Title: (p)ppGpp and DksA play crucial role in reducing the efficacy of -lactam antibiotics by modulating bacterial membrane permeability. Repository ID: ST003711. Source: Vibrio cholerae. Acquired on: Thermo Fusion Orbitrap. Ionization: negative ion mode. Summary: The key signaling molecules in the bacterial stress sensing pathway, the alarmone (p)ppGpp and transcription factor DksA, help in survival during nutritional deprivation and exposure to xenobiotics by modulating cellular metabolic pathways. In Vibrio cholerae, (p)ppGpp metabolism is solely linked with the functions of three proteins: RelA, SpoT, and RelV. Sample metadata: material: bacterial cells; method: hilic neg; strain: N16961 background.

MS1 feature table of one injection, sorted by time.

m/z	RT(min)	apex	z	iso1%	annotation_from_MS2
628.4695	1.09	3.0e6	1	40
269.2123	1.09	2.7e6	1	17	C16H29O3-
400.3068	1.09	2.0e6	1	22
630.4856	1.09	1.9e6	1	44
225.1861	1.09	1.9e6	1	13	C14H25O2-
602.4539	1.09	1.4e6	1	36
241.2175	1.09	9.1e5	1	14
271.2280	1.09	7.3e5	1	14
656.5010	1.09	6.7e5	-	-
297.2436	1.09	6.5e5	1	18
351.1944	1.09	6.4e5	1	25
361.1875	1.09	6.0e5	1	16
658.5170	1.09	6.0e5	1	44
301.1661	1.09	4.9e5	-	-
390.2402	1.09	4.2e5	1	28
697.4696	1.09	2.9e5	-	-
785.4743	1.09	2.5e5	1	50
543.2962	1.09	2.3e5	-	-
233.1548	1.09	1.7e5	1	22
337.1788	1.09	1.5e5	-	-
445.3533	1.09	1.5e5	-	-
749.4975	1.09	1.5e5	-	-
415.3065	1.09	1.3e5	-	-
277.1811	1.09	1.3e5	-	-
254.2935	1.09	1.1e5	-	-
205.1598	1.09	1.0e5	-	-
295.2280	1.09	9.9e4	-	-
252.1484	1.09	9.8e4	-	-
239.2019	1.09	9.3e4	-	-
337.1429	1.09	8.5e4	-	-
335.2205	1.09	8.2e4	-	-
313.0786	1.09	7.1e4	-	-
213.1861	1.09	6.7e4	-	-
627.5206	1.09	6.0e4	-	-
375.2753	1.12	7.2e6	1	21
420.2504	1.12	3.5e6	1	22
361.2598	1.12	1.5e6	1	20	C19H37O6-
199.1704	1.12	5.6e5	1	15
642.4092	1.12	5.3e5	1	25
239.0598	1.12	4.6e5	-	-
670.4412	1.12	4.6e5	-	-
325.1788	1.12	2.6e5	-	-
243.1967	1.12	2.5e5	-	-
824.4258	1.12	1.8e5	1	45
430.3535	1.12	1.6e5	-	-
267.1967	1.12	1.4e5	-	-
347.1714	1.12	1.1e5	-	-
358.2965	1.12	1.1e5	-	-
299.2592	1.12	8.5e4	1	22
240.0595	1.12	8.1e4	-	-
347.2439	1.12	8.0e4	-	-
515.2653	1.12	7.8e4	-	-
311.1632	1.12	7.2e4	-	-
387.2750	1.12	6.4e4	-	-
287.2229	1.12	6.2e4	-	-
449.2488	1.12	6.2e4	-	-
473.2181	1.15	3.3e7	1	29
459.2025	1.15	4.5e6	1	28
449.1737	1.15	2.3e6	1	26
456.2028	1.15	1.6e6	1	25
463.3278	1.15	5.3e5	1	27	C24H47O8-
293.1760	1.15	3.4e5	-	-
435.2336	1.15	3.2e5	2	44
439.2830	1.15	2.6e5	-	-
402.3225	1.15	2.3e5	-	-
241.1811	1.15	2.1e5	1	15
491.3590	1.15	1.7e5	-	-
171.1390	1.15	1.6e5	-	-
197.1547	1.15	7.9e4	-	-
330.2652	1.15	7.7e4	-	-
152.0352	1.15	6.9e4	-	-
422.2262	1.15	5.7e4	-	-
183.1026	1.17	6.3e5	1	10	C10H15O3-
165.0408	1.17	4.2e5	-	-
437.2404	1.17	2.2e5	1	16
215.1653	1.17	2.1e5	-	-
157.1233	1.17	1.7e5	-	-
223.0285	1.17	1.5e5	-	-
139.1127	1.17	1.4e5	-	-
233.0463	1.17	1.4e5	-	-
511.3042	1.17	1.3e5	1	25
225.0621	1.17	1.1e5	-	-
267.1141	1.17	6.2e4	-	-
489.2129	1.17	6.0e4	-	-
509.2884	1.20	1.3e6	1	27
134.8945	1.20	5.0e5	-	-
253.1448	1.20	2.5e5	-	-
151.0399	1.20	1.7e5	-	-
136.8916	1.20	1.6e5	-	-
197.8079	1.20	9.0e4	-	-
213.1496	1.20	8.0e4	-	-
195.8109	1.20	7.6e4	-	-
483.2728	1.23	3.3e6	1	24	LPG 16:0, C22H45O9P [M-H]-
481.2573	1.23	2.1e6	1	25	LPG 16:1, C22H43O9P [M-H]-
129.0556	1.23	2.1e5	-	-
144.0453	1.23	1.6e5	-	-
870.5338	1.23	6.5e4	-	-
163.0763	1.23	6.1e4	-	-
455.2417	1.25	2.5e5	-	-	LPG 14:0, C20H41O9P [M-H]-
746.4981	1.25	1.2e5	1	40	C39H73NO10P-
772.5139	1.25	7.8e4	1	47
714.5081	1.28	2.7e6	1	43	PE 34:2, C39H74NO8P [M-H]-
115.0399	1.28	1.7e5	-	-
285.1263	1.28	1.0e5	-	-
149.0607	1.28	9.9e4	-	-
728.5239	1.28	8.4e4	1	37
260.0600	1.28	8.4e4	-	-
686.4770	1.31	4.0e6	1	42
688.4922	1.31	3.4e6	1	38
121.0293	1.31	2.4e5	-	-
348.2757	1.31	1.9e5	-	-
165.0556	1.31	1.4e5	-	-	C9H9O3-
211.0105	1.31	1.0e5	-	-
171.1026	1.31	9.7e4	-	-
632.4300	1.31	9.7e4	1	31
115.0763	1.31	9.4e4	1	6
333.1112	1.31	9.0e4	-	-
450.2630	1.34	7.0e6	1	23	LPE 16:1, C21H42NO7P [M-H]-
452.2782	1.34	5.3e6	1	23
478.2940	1.34	4.1e6	1	25	LPE 18:1, C23H46NO7P [M-H]-
424.2472	1.34	1.6e6	1	20
229.0289	1.34	2.3e5	1	9	C8H9N2O4S-
423.3312	1.34	1.5e5	-	-
422.2317	1.34	1.4e5	-	-
128.0174	1.34	1.4e5	-	-
492.3096	1.34	1.3e5	1	28
362.2468	1.34	1.2e5	-	-
297.1345	1.34	9.9e4	-	-
548.2399	1.34	9.2e4	1	26
550.2556	1.34	6.8e4	-	-
126.0017	1.34	6.8e4	-	-
357.1557	1.34	6.7e4	-	-
172.0073	1.34	6.6e4	-	-
702.4718	1.34	6.4e4	1	44
409.2363	1.34	6.3e4	1	26
480.3097	1.34	6.2e4	-	-
704.4881	1.34	5.7e4	1	48
127.0399	1.37	2.0e5	1	6	C6H7O3-
149.0277	1.40	1.7e5	1	6
243.1715	1.40	1.4e5	1	10	C12H23N2O3-
87.0086	1.43	2.6e5	-	-
217.0031	1.43	9.2e4	1	8
156.9907	1.46	1.0e6	1	5
142.9751	1.46	3.0e5	-	-
141.0168	1.46	2.8e5	1	4
127.0011	1.46	7.8e4	-	-
330.0977	1.49	1.3e5	-	-
128.9594	1.49	7.7e4	-	-
354.1421	1.49	7.5e4	1	13
147.0661	1.52	2.0e5	1	6	C6H11O4-
138.0195	1.55	4.0e5	-	-
125.0355	1.55	2.2e5	1	4
118.9306	1.55	6.1e4	-	-
116.9284	1.61	3.9e5	-	-
197.8079	1.61	1.9e5	-	-
255.8222	1.61	1.4e5	-	-
257.8193	1.61	1.4e5	-	-
195.8108	1.61	1.3e5	-	-
153.8685	1.61	1.1e5	-	-
199.8050	1.61	9.1e4	-	-
155.8655	1.61	6.7e4	-	-
406.6296	1.61	6.0e4	-	-
316.7230	1.61	5.8e4	-	-
134.8945	1.64	1.2e6	-	-
136.8915	1.64	3.7e5	-	-
293.0548	1.64	2.5e5	1	12
92.9278	1.64	1.8e5	-	-
332.6970	1.64	1.5e5	-	-
258.7643	1.64	1.4e5	-	-
135.8946	1.64	1.4e5	1	7
334.6942	1.64	1.4e5	-	-
256.7672	1.64	1.1e5	-	-
330.6999	1.64	8.7e4	-	-
260.7615	1.64	7.4e4	-	-
408.6269	1.64	6.2e4	-	-
482.5595	1.64	6.0e4	-	-
132.9000	1.64	5.9e4	-	-
160.8419	1.67	1.9e5	-	-
162.8390	1.67	1.6e5	-	-
94.9249	1.67	1.2e5	-	-
277.0598	1.67	1.0e5	1	11
184.8315	1.67	1.0e5	-	-
162.8422	1.67	9.4e4	-	-
182.8345	1.67	9.3e4	-	-
194.9058	1.67	8.5e4	-	-
164.8394	1.67	8.4e4	-	-
220.9710	1.67	8.3e4	-	-
115.9205	1.67	7.0e4	-	-
108.9018	1.70	9.3e5	-	-
110.8988	1.70	6.3e5	-	-
309.0842	1.70	2.3e5	1	14	C12H13N4O6-
112.8959	1.70	1.0e5	-	-
345.0609	1.70	7.1e4	1	15	C12H14ClN4O6-
158.9390	1.73	8.3e4	-	-
111.0198	1.79	2.4e6	1	4
308.2364	1.82	7.7e4	1	22
449.1739	1.85	1.0e5	1	26
365.2466	2.02	8.0e4	-	-
478.2941	2.05	1.9e5	1	29	LPE 18:1, C23H46NO7P [M-H]-
452.2784	2.08	2.3e5	1	26
74.9400	2.11	6.2e4	-	-
450.2628	2.14	3.5e5	1	23	LPE 16:1, C21H42NO7P [M-H]-
838.0066	2.17	1.7e5	1	50
695.3331	2.20	9.3e4	1	16
694.6674	2.20	8.5e4	1	20
424.2472	2.20	7.7e4	1	21
836.6752	2.20	7.0e4	3	124
837.5075	2.20	6.9e4	1	84
70.9459	2.23	4.6e5	-	-
142.9728	2.23	4.5e5	-	-
140.9757	2.23	4.4e5	-	-
72.9429	2.23	3.7e5	-	-
195.9761	2.23	2.4e5	-	-
87.9724	2.23	2.0e5	-	-
193.9791	2.23	1.7e5	-	-
125.9462	2.23	1.5e5	-	-
123.9491	2.23	1.5e5	-	-
144.9698	2.23	1.4e5	-	-
89.9695	2.23	1.3e5	-	-
197.9732	2.23	1.1e5	-	-
836.0095	2.23	1.1e5	2	51
94.9903	2.23	9.3e4	-	-
462.9896	2.23	9.3e4	1	46
301.9828	2.23	7.2e4	-	-
498.9908	2.23	6.6e4	-	-
330.4815	2.23	6.5e4	-	-
328.4844	2.23	6.4e4	-	-
354.9861	2.23	5.8e4	-	-
407.9893	2.23	5.8e4	-	-
838.6723	2.26	7.5e4	3	112
329.4829	2.26	7.1e4	-	-
498.3251	2.26	6.2e4	-	-
409.9863	2.26	6.2e4	1	33
693.3360	2.26	5.8e4	1	19
80.9747	2.29	1.4e5	-	-
694.0017	2.29	7.9e4	1	20
839.3379	2.29	6.7e4	-	-
82.9717	2.29	6.6e4	-	-
117.0192	2.32	2.7e5	1	5
190.0179	2.35	1.1e5	-	-
75.0086	2.35	1.1e5	-	-
116.0352	2.35	8.6e4	-	-	C4H6NO3-
129.0556	2.35	8.2e4	-	-
128.0352	2.35	6.5e4	-	-
112.9854	2.35	5.7e4	-	-
101.0242	2.38	9.5e5	1	5	C4H5O3-
257.0435	2.38	6.7e5	1	9
360.0718	2.38	4.1e5	1	11	C12H15ClN5O6-
324.0951	2.38	3.7e5	1	12	C12H14N5O6-
293.0548	2.38	9.0e4	-	-
162.8422	2.38	8.4e4	-	-
164.8394	2.38	6.7e4	-	-
115.0035	2.38	5.9e4	-	-
220.9711	2.38	5.8e4	-	-
134.0471	2.41	6.7e5	1	6	C5H4N5-
136.8915	2.41	2.6e5	-	-
160.8419	2.41	2.0e5	-	-
258.7643	2.41	1.2e5	-	-
332.6969	2.41	1.2e5	-	-
334.6941	2.41	9.2e4	-	-
182.8345	2.41	8.6e4	-	-
256.7672	2.41	8.4e4	-	-
184.8315	2.41	8.1e4	-	-
170.0238	2.41	7.2e4	-	-
260.7615	2.41	6.8e4	-	-
330.6998	2.41	6.7e4	-	-
279.0391	2.44	7.5e6	1	10
134.8945	2.44	8.4e5	-	-
162.8390	2.44	1.9e5	-	-
171.0078	2.44	1.9e5	1	5	C5H4ClN4O-
320.8703	2.44	1.2e5	-	-
318.8731	2.44	1.1e5	-	-
135.8946	2.44	9.8e4	-	-
284.8936	2.44	8.3e4	-	-
122.0246	2.47	7.5e6	1	7
133.0505	2.47	2.5e5	1	6
282.8964	2.47	1.3e5	-	-
366.0943	2.47	1.2e5	-	-
229.1558	2.47	1.2e5	1	10
195.9573	2.47	1.2e5	-	-
220.0018	2.47	6.5e4	-	-
145.0505	2.50	1.1e6	1	6	C6H9O4-
389.2910	2.50	2.3e5	1	20	C21H41O6-
417.3223	2.50	9.6e4	1	22
155.0097	2.56	1.7e6	1	5	C5H3N2O4-
111.0198	2.56	9.3e5	1	5
399.0795	2.56	7.9e5	1	15
197.8079	2.59	8.4e4	-	-
195.8108	2.59	6.5e4	-	-
89.0242	2.62	1.8e6	1	3
329.1104	2.62	2.2e5	1	13	C12H17N4O7-
333.0941	2.62	1.5e5	1	14	C12H17N2O9-
162.9569	2.62	6.9e4	-	-
327.1140	2.62	6.5e4	1	10
135.0311	2.65	3.0e6	1	6	C5H3N4O-
243.0624	2.65	2.3e6	1	10
303.0835	2.65	2.3e5	1	14
306.0580	2.67	2.7e5	1	9
208.9638	2.67	8.6e4	1	7
289.0679	2.70	2.2e5	1	10
231.0446	2.73	7.4e4	-	-	C8H11N2O4S-
326.1107	2.76	5.0e5	-	-
266.0897	2.76	2.1e5	1	11
518.1629	2.76	1.0e5	1	22
286.1773	2.76	5.7e4	1	15
255.8222	2.76	5.6e4	-	-
302.0663	2.79	1.1e6	1	11	C10H13ClN5O4-
312.0951	2.79	3.3e5	1	13	C11H14N5O6-
128.9594	2.79	7.4e4	-	-
549.1939	2.82	1.1e6	1	26	C22H33N2O14-
421.9585	2.82	9.3e4	-	-
274.0934	2.85	8.0e6	1	12	C11H16NO7-
310.0700	2.85	9.0e5	1	12	C11H17ClNO7-
337.0890	2.85	3.0e5	1	11	C11H17N2O10-
348.0259	2.85	2.2e5	1	10
408.3121	2.85	1.9e5	1	26
374.0186	2.85	8.4e4	-	-
423.9558	2.85	7.7e4	-	-
394.2964	2.85	5.8e4	1	24
372.0703	2.85	5.8e4	-	-
422.3277	2.88	4.7e5	1	28
398.2833	2.88	6.4e4	1	25
251.0787	2.91	1.5e5	1	10	C10H11N4O4-
187.0192	2.91	7.8e4	-	-
165.0767	2.91	6.0e4	-	-
218.1034	2.94	1.0e6	-	-
300.1818	2.94	5.2e5	1	15	C15H26NO5-
231.1351	2.94	3.8e5	-	-	C10H19N2O4-
160.0614	2.94	2.6e5	-	-	C6H10NO4-
254.0802	2.94	1.6e5	-	-	C9H17NO5 [M+Cl]-
302.1723	2.94	6.3e4	-	-
152.9957	2.97	2.9e5	-	-	C3H6O5P-
131.0348	2.97	1.7e5	1	5	C5H7O4-
103.0399	2.97	8.2e4	-	-
128.0352	3.00	2.2e6	1	6	C5H6NO3-
177.0404	3.00	1.3e6	1	7	2-keto-3-deoxy-d-gluconic acid, C6H10O6 [M-H]-
185.0221	3.00	8.1e5	1	4	C4H10O6P-
146.0457	3.00	6.3e5	-	-
137.0355	3.00	5.0e5	-	-	C6H5N2O2-
87.0086	3.00	2.5e5	1	4
217.1194	3.00	2.3e5	1	8	C9H17N2O4-
200.0565	3.00	1.9e5	-	-
149.0454	3.00	1.6e5	1	6
288.1567	3.00	1.4e5	1	12	C12H22N3O5-
211.0014	3.00	1.1e5	-	-	C5H8O7P-
244.1304	3.00	9.3e4	-	-
201.1245	3.00	9.0e4	-	-
262.0393	3.00	9.0e4	-	-
274.1411	3.00	8.7e4	-	-
201.9679	3.00	7.8e4	-	-
343.1989	3.00	7.2e4	-	-
93.0456	3.00	6.4e4	-	-
116.0352	3.00	6.3e4	-	-
187.1088	3.00	6.2e4	-	-
283.0686	3.03	1.1e6	1	11
187.0975	3.03	1.6e5	1	10
105.0192	3.03	1.2e5	-	-
357.0012	3.03	8.9e4	-	-
359.1251	3.03	8.5e4	1	16
209.0667	3.03	6.8e4	1	9
113.0242	3.03	5.8e4	-	-
258.1461	3.06	2.1e5	1	12	C11H20N3O4-
187.0724	3.06	8.9e4	-	-
127.0399	3.09	3.0e5	1	6
171.0298	3.09	2.0e5	1	8	C7H7O5-
208.9858	3.09	8.7e4	-	-
101.0606	3.09	7.5e4	1	6
96.9696	3.09	7.0e4	-	-
116.9284	3.12	1.6e5	-	-
110.0358	3.12	1.5e5	-	-
143.1076	3.15	7.4e5	1	9	C8H15O2-
115.0763	3.15	9.3e4	1	8
332.6970	3.15	8.9e4	-	-
121.0293	3.15	8.8e4	-	-
258.7643	3.15	8.4e4	-	-
157.1233	3.15	5.6e4	1	11
416.9361	3.33	6.7e4	1	14
303.0503	3.35	1.4e6	1	12
218.1034	3.35	8.7e4	-	-	C9H16NO5-
135.0311	3.35	8.0e4	1	7
376.9829	3.35	6.7e4	1	15
215.0674	3.38	1.6e5	1	9	C8H11N2O5-
162.8390	3.44	9.1e4	-	-
414.9388	3.47	8.7e4	-	-
351.0350	3.50	1.6e5	1	14
267.0737	3.59	8.4e6	1	11
341.0062	3.59	3.1e5	1	11
365.0506	3.59	2.0e5	1	14
330.0693	3.59	1.4e5	-	-	C10H12N5O8-
573.1103	3.59	1.1e5	1	22
268.0710	3.59	1.1e5	-	-
535.1545	3.62	1.8e5	1	21	C20H23N8O10-
571.1312	3.62	1.4e5	1	21	C20H24ClN8O10-
266.0897	3.80	7.9e4	-	-	C10H12N5O4-
150.0420	3.83	9.9e5	1	5	guanine, C5H5N5O [M-H]-
133.0154	3.83	5.9e4	-	-
300.1818	3.86	9.3e4	1	13
186.0188	3.86	8.4e4	-	-	C5H5ClN5O-
117.0192	3.98	2.8e6	1	4
73.0293	3.98	2.7e5	1	4
